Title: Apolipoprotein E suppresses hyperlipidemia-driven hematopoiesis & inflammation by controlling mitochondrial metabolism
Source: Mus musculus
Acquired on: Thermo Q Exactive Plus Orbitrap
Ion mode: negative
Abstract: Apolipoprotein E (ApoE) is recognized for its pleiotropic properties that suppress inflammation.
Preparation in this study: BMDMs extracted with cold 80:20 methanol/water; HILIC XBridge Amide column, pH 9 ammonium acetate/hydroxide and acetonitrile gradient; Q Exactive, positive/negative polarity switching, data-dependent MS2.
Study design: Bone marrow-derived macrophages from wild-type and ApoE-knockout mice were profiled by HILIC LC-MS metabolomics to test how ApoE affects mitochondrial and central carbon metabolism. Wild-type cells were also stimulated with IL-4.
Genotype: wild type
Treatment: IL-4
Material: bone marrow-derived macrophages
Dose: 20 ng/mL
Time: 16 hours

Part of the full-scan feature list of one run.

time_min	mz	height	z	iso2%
1.62	88.041	1.5e6	-	-
1.65	60.017	3.8e6	-	-
1.71	141.017	1.4e7	-	-
1.74	60.017	3.6e6	1	-
1.79	65.015	2.3e6	-	-
2.05	89.025	2.7e6	-	-
2.11	136.892	2.6e6	-	-
2.11	88.041	1.5e6	-	-
2.20	60.017	3.9e6	-	-
2.20	89.025	3.0e6	-	-
2.20	61.988	1.8e6	-	-
2.37	60.017	3.5e6	-	-
2.37	65.015	1.9e6	-	-
2.43	88.041	1.6e6	-	-
2.52	141.017	1.6e7	1	-
2.54	208.935	1.4e6	-	-
2.60	65.015	2.3e6	-	-
2.63	89.025	3.2e6	-	-
2.69	60.017	3.7e6	1	-
2.80	89.025	3.0e6	-	-
2.86	116.929	3.3e6	-	-
2.86	412.967	2.3e6	1	-
2.86	270.135	1.4e6	1	-
2.86	315.011	1.3e6	1	-
2.92	265.148	1.0e7	1	4
2.92	136.892	4.6e6	-	-
2.94	239.060	6.3e6	-	-
2.94	313.079	3.3e6	-	-
2.94	325.185	2.0e6	1	-
2.94	135.895	1.6e6	1	32
2.94	695.317	1.4e6	1	9
2.97	134.895	1.4e7	-	-
2.97	165.041	4.0e6	1	7
2.97	311.169	2.6e6	1	-
3.00	298.130	1.1e7	1	2
3.03	343.171	1.7e6	1	-
3.06	187.007	3.0e6	1	4
3.08	434.267	1.2e7	1	4
3.08	200.057	6.3e6	1	-
3.08	374.246	5.1e6	1	2
